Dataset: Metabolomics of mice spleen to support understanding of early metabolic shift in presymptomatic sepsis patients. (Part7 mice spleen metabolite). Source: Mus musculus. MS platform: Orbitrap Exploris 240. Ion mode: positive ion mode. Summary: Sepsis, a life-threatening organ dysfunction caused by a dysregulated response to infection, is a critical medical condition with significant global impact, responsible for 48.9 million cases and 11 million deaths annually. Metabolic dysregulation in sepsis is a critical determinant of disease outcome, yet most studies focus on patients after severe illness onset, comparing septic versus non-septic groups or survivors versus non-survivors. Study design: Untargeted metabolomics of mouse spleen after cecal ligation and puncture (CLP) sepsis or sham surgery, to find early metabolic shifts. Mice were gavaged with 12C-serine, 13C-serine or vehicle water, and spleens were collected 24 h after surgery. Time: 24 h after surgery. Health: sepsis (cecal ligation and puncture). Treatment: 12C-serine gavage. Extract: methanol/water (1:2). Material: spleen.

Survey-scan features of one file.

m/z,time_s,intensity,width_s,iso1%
129.102,93,2.7e5,3,-
163.940,93,2.4e5,3,-
278.128,93,2.4e5,3,-
252.144,93,2.2e5,2,-
134.027,93,2.1e5,2,-
194.048,93,2.1e5,3,-
221.113,93,2.0e5,3,-
333.188,93,1.9e5,2,-
112.050,93,1.9e5,3,-
172.108,93,1.8e5,3,-
245.076,93,1.7e5,2,-
249.108,94,1.7e6,3,-
276.119,94,1.4e6,2,-
148.060,94,1.4e6,3,-
227.114,94,9.7e5,3,12
276.192,94,7.8e5,2,-
244.129,94,5.3e5,3,-
173.092,94,2.5e5,3,-
250.086,94,2.5e5,3,-
193.064,94,2.0e5,3,-
172.992,94,2.0e5,31,-
362.203,94,1.7e5,2,-
260.197,95,4.0e5,3,-
237.135,95,3.6e5,3,-
156.077,95,3.4e5,3,-
215.016,95,6.4e5,4,5
126.022,96,2.1e5,4,-
168.032,96,1.8e5,3,-
186.106,97,6.2e5,3,8
232.092,97,3.0e5,3,-
283.169,97,1.9e5,4,24
292.017,97,1.7e5,4,-
277.103,97,9.9e5,3,9
259.092,97,7.1e5,4,10
217.118,100,6.1e5,4,9
288.228,100,7.2e5,4,15
217.068,100,4.9e5,3,6
163.060,100,3.8e5,3,-
74.096,101,4.4e5,7,-
89.964,102,5.7e5,10,-
275.171,102,2.5e5,3,-
188.115,102,1.6e5,3,-
260.172,103,6.0e5,4,11
127.073,105,2.1e5,4,-
302.067,106,3.4e5,3,-
204.147,106,3.0e5,3,-
117.959,106,1.4e6,16,-
232.129,107,1.5e6,4,11
147.076,107,1.2e6,4,-
90.055,107,7.6e5,4,-
89.964,107,5.5e5,9,-
169.058,107,2.3e5,3,-
173.092,108,2.9e5,3,-
250.809,108,3.6e5,2,47
414.144,108,1.8e5,3,-
399.145,109,4.8e5,3,16
402.669,109,3.4e5,3,41
253.129,110,1.2e6,3,12
218.011,110,5.0e5,3,-
289.085,110,2.7e5,2,-
255.098,110,2.4e5,3,-
123.055,110,1.9e5,5,-
235.119,110,1.8e5,3,-
290.182,110,1.0e6,3,11
347.199,110,6.7e5,3,34
310.154,110,2.3e5,3,-
278.153,111,1.5e6,3,12
317.193,111,8.4e5,3,13
199.069,111,6.7e5,3,-
431.236,111,6.3e5,3,20
159.076,111,5.6e5,3,9
204.098,111,5.4e5,3,9
187.071,111,4.0e5,3,-
145.061,111,2.3e5,2,-
540.835,111,2.2e5,2,-
360.893,111,2.0e5,2,-
226.080,111,1.8e5,4,-
231.145,112,5.8e5,3,-
80.049,113,1.6e6,8,5
222.112,113,1.1e6,7,13
122.071,113,3.4e5,2,-
287.117,113,3.0e5,3,-
374.215,113,1.9e5,3,-
289.187,113,4.9e5,3,-
74.096,113,3.2e5,6,-
207.098,114,1.3e6,3,7
245.113,114,4.7e5,3,-
189.087,114,4.2e5,3,-
255.145,114,3.8e5,3,-
180.069,114,2.9e5,3,-
167.091,114,2.7e5,19,10
214.640,115,6.8e5,5,18
417.198,115,3.4e5,4,20
187.108,115,2.5e5,3,-
305.043,115,1.9e5,3,-
369.709,115,1.7e5,2,-
74.060,115,5.0e5,3,-
284.135,115,4.6e5,3,-
132.958,115,2.8e5,47,-
185.128,115,2.3e5,8,21
130.050,116,1.7e6,3,5
84.044,116,7.6e5,3,4
369.250,116,2.0e5,8,23
189.073,116,1.8e5,17,-
173.092,117,5.1e5,5,8
251.671,117,2.5e5,3,23
331.209,117,1.8e5,3,-
234.108,118,1.5e6,3,7
246.181,118,9.3e5,4,12
217.082,118,2.5e5,4,-
203.103,118,2.1e5,13,11
212.113,119,8.4e5,4,9
276.166,119,4.5e5,3,11
180.087,119,2.1e5,4,-
217.068,119,1.2e6,4,8
145.050,119,5.2e5,6,7
85.028,119,3.1e5,4,-
260.172,119,2.8e5,4,-
205.082,119,2.7e5,3,-
163.060,119,2.6e5,4,-
74.096,119,2.4e5,11,-
195.086,119,2.1e5,3,-
272.172,120,6.9e5,3,12
235.092,120,2.2e5,4,-
256.090,121,2.8e5,4,10
130.086,121,2.3e5,4,-
145.061,121,1.8e5,4,-
317.193,123,2.0e5,4,-
117.959,125,1.4e6,6,-
84.044,125,7.5e5,4,-
102.055,125,3.6e5,4,-
251.070,125,2.2e5,3,-
89.964,125,6.2e5,7,-
190.964,126,3.4e5,3,-
233.113,127,1.8e6,4,10
69.045,128,3.5e5,17,-
264.101,128,3.4e5,4,-
146.118,129,9.3e5,4,7
101.060,129,7.0e5,3,6
89.964,129,5.9e5,4,-
117.959,130,1.7e6,13,-
84.044,130,2.2e5,24,-
118.086,130,8.8e5,14,-
230.113,130,3.1e5,4,-
348.151,130,2.1e5,3,12
189.123,131,8.8e5,4,9
201.123,133,3.7e5,4,10
72.081,133,2.5e5,5,-
89.964,135,5.9e5,6,-
112.051,135,3.0e5,4,-
118.086,137,9.1e5,3,-
104.053,141,1.6e6,4,4
249.983,141,3.0e5,4,-
102.055,141,2.0e5,3,-
278.153,141,2.5e5,4,13
231.116,144,2.3e5,18,24
274.187,145,6.5e5,4,12
237.090,145,2.0e5,4,-
74.096,145,1.9e5,17,-
117.959,146,1.6e6,14,-
118.086,146,9.6e5,9,-
289.187,146,8.2e5,5,13
69.045,146,3.8e5,21,-
85.028,146,2.8e5,2,-
73.969,147,3.5e5,9,-
303.177,147,3.3e5,4,-
145.049,148,9.8e5,4,7
85.028,148,8.6e5,3,4
205.121,148,3.1e5,4,-
90.055,148,2.9e5,2,-
308.091,149,1.5e6,4,13
118.086,150,9.7e5,19,-
183.074,150,2.5e5,5,-
227.103,152,2.2e5,5,12
244.129,152,1.8e5,5,11
69.045,153,4.0e5,91,-
84.044,153,2.1e5,4,-
276.167,153,1.4e6,4,10
89.964,153,6.1e5,8,-
120.065,154,6.0e5,2,11
74.096,154,2.1e5,17,-
117.959,156,1.4e6,10,-
213.085,156,4.3e5,4,-
120.065,156,1.8e6,3,4
173.092,156,1.2e6,4,7
218.113,157,1.7e6,5,10
200.103,157,1.3e6,4,9
201.087,157,1.1e6,4,8
84.044,158,5.1e5,7,5
370.172,159,2.0e5,5,16
306.159,161,1.1e6,5,11
89.964,161,6.3e5,13,-
275.135,162,2.0e5,4,10
117.959,163,1.4e6,3,-
118.086,167,9.2e5,39,-
74.096,167,2.1e5,20,-
235.092,168,1.9e5,5,12
302.213,168,1.7e5,6,29
117.959,170,1.5e6,15,-
248.124,172,1.6e6,5,10
231.097,173,2.0e5,5,11
230.113,173,1.8e5,5,-
324.167,175,2.6e5,12,16
89.964,176,7.4e5,13,-
310.176,177,3.1e5,5,16
215.648,178,2.4e5,6,19
262.176,180,1.1e6,5,12
262.140,180,8.4e5,5,12
187.108,180,2.1e5,10,9
89.964,182,6.9e5,4,-
319.140,183,2.1e5,4,19
247.129,183,1.5e6,4,11
72.081,185,6.4e5,4,4
349.208,187,1.2e6,5,15
204.087,187,5.0e5,4,8
186.076,187,1.9e5,5,-
173.092,188,2.2e5,4,7
117.959,190,1.5e6,7,-
89.964,190,7.0e5,7,-
212.113,191,1.7e5,5,-
275.135,191,2.9e5,5,9
117.959,194,1.5e6,6,-
89.964,194,7.1e5,6,-
290.171,194,5.9e5,5,15
221.113,197,5.3e5,4,-
203.103,197,3.0e5,4,9
74.060,197,1.7e5,3,-
191.103,198,1.4e6,4,8
117.959,199,1.5e6,7,-
330.693,199,2.4e5,7,27
266.075,201,3.8e5,5,9
278.117,201,3.5e5,5,11
73.969,201,3.3e5,18,-
251.106,202,3.1e5,5,9
89.964,203,6.5e5,3,-
89.964,206,7.5e5,5,-
135.969,206,4.1e5,70,3
118.086,207,8.7e5,7,-
74.096,207,2.1e5,57,-
117.959,208,1.5e6,7,-
246.145,210,5.3e5,4,11
80.049,210,5.3e5,16,-
304.162,211,1.1e6,5,12
201.087,212,4.2e5,4,9
205.118,213,4.5e5,4,11
152.057,213,2.5e5,4,6
175.108,213,1.8e6,4,7
72.081,213,5.4e5,5,4
107.070,214,1.7e5,7,-
117.959,215,1.6e6,7,-
221.113,216,1.5e6,5,-
203.103,216,2.4e5,5,9
118.086,217,8.7e5,22,-
136.062,222,2.4e5,6,5
248.124,222,1.9e5,5,10
117.959,224,1.6e6,8,-
186.058,225,1.8e5,7,9
89.964,226,7.9e5,10,-
80.049,226,5.4e5,19,-
246.145,227,1.4e6,4,11
132.102,228,9.5e5,2,-
69.070,229,1.9e5,3,-
116.107,231,7.9e5,5,7
232.027,231,2.8e5,5,7
114.055,231,1.9e5,8,-
118.086,234,9.0e5,3,-
89.964,234,7.0e5,3,-
218.139,234,1.8e5,5,10
89.964,237,7.7e5,8,-
135.969,237,4.3e5,32,-
264.873,237,3.2e5,99,-
117.959,237,1.6e6,6,-
263.889,237,2.7e5,100,-
176.972,237,2.2e5,141,-
177.956,237,1.7e5,119,-
375.235,240,1.9e5,6,20
118.086,240,1.1e6,6,-
296.124,240,1.7e5,6,15
117.959,242,1.6e6,4,-
189.123,242,1.1e6,5,9
242.089,242,2.1e5,4,-
191.103,243,1.4e6,4,8
141.158,243,5.9e5,4,-
95.153,243,3.2e5,4,4
104.071,243,2.6e5,5,-
118.086,244,1.2e6,4,-
273.101,244,2.3e5,5,10
117.959,245,1.6e6,10,-
89.964,246,6.9e5,6,-
69.045,246,4.6e5,10,-
118.086,246,1.2e6,5,-
150.055,246,4.6e5,8,9
132.102,247,5.7e5,2,-
168.066,247,4.2e5,7,9
80.049,249,7.5e5,17,-
73.969,249,3.0e5,33,-
219.097,249,2.5e5,6,10
161.092,251,3.0e5,4,-
162.956,251,2.7e5,113,-
232.027,251,1.1e6,5,8
87.100,251,9.1e5,5,2
447.202,251,6.6e5,4,-
317.116,251,4.8e5,4,11
448.209,251,4.3e5,3,21
345.224,251,4.2e5,4,16
578.297,251,3.2e5,4,29
363.121,251,3.0e5,4,18
763.311,251,3.0e5,3,52
502.130,251,2.1e5,4,49
362.113,251,1.7e5,5,-
277.024,251,1.7e5,5,-
74.096,252,2.2e5,11,-
221.095,253,3.1e5,3,9
264.138,253,2.6e5,3,-
347.204,253,2.2e5,3,-
423.233,254,8.8e5,3,39
237.090,254,3.0e5,4,-
569.286,254,2.0e5,3,69
143.082,255,7.2e5,3,-
254.111,255,3.0e5,3,9
302.164,255,2.0e5,3,-
219.134,255,1.2e6,3,10
118.086,255,1.1e6,6,-
148.977,255,1.8e5,55,-
117.959,256,1.4e6,71,-
335.006,256,5.0e5,4,-
69.045,256,3.9e5,6,-
484.324,256,3.3e5,3,70
132.958,256,3.2e5,7,-
268.141,256,2.0e5,4,-
273.084,257,1.7e6,4,9
411.898,257,9.5e5,2,90
138.043,257,6.0e5,4,5
90.055,257,5.7e5,4,-
617.344,257,5.0e5,2,75
132.065,257,2.8e5,4,-
295.066,257,9.8e5,4,-
295.187,257,9.2e5,3,23
357.893,257,6.6e5,2,59
175.002,257,3.2e5,4,-
208.640,257,1.9e5,3,-
119.959,257,1.7e5,110,-
236.971,257,1.7e5,4,-
215.103,258,4.4e5,3,-
337.004,258,2.0e5,4,-
254.111,258,2.0e5,3,-
400.579,259,1.5e6,2,68
219.098,259,7.3e5,3,7
441.626,259,3.2e5,3,68
353.221,259,2.9e5,3,-
395.907,259,6.3e5,2,66
641.414,260,4.1e5,3,109
481.563,260,3.0e5,3,-
481.312,260,2.7e5,3,-
193.064,260,1.8e5,3,-
118.087,261,9.6e5,7,-
631.410,261,6.0e5,3,94
474.060,261,4.0e5,3,-
310.151,261,4.0e5,3,-
473.810,261,3.5e5,3,74
550.690,261,2.6e5,3,109
413.520,261,1.8e5,3,-
167.091,262,5.5e5,5,6
189.073,262,4.7e5,5,-
319.140,262,2.9e5,3,-
345.250,262,2.8e5,3,-
397.256,262,7.7e5,3,17
199.131,262,4.8e5,3,-
190.618,262,4.1e5,2,-
630.903,262,3.0e5,4,-
630.652,262,2.6e5,3,94
251.166,262,2.4e5,3,-
504.924,262,2.1e5,3,-
152.107,263,5.2e5,7,9
146.118,263,4.3e5,8,9
629.798,263,3.0e5,3,-
786.995,263,2.4e5,3,-
630.200,263,2.0e5,3,-
524.999,263,2.0e5,3,-
629.598,263,1.8e5,3,-
118.966,263,1.7e5,47,-
250.080,264,8.9e5,3,-
619.146,264,7.9e5,3,-
619.397,264,5.5e5,3,-
317.218,264,4.6e5,3,-
618.896,264,4.4e5,3,28
495.519,264,3.9e5,3,-
288.167,264,3.6e5,3,-
495.719,264,3.6e5,3,-
73.969,264,2.8e5,39,-
619.648,264,2.6e5,3,-
495.318,264,2.5e5,3,-
445.719,264,1.9e5,2,-
266.054,264,1.9e5,3,-
113.048,264,1.7e5,3,-
86.096,264,1.2e6,3,-
246.145,264,4.7e5,4,9
347.229,264,4.1e5,3,-
274.187,264,3.9e5,3,-
403.230,264,3.2e5,3,-
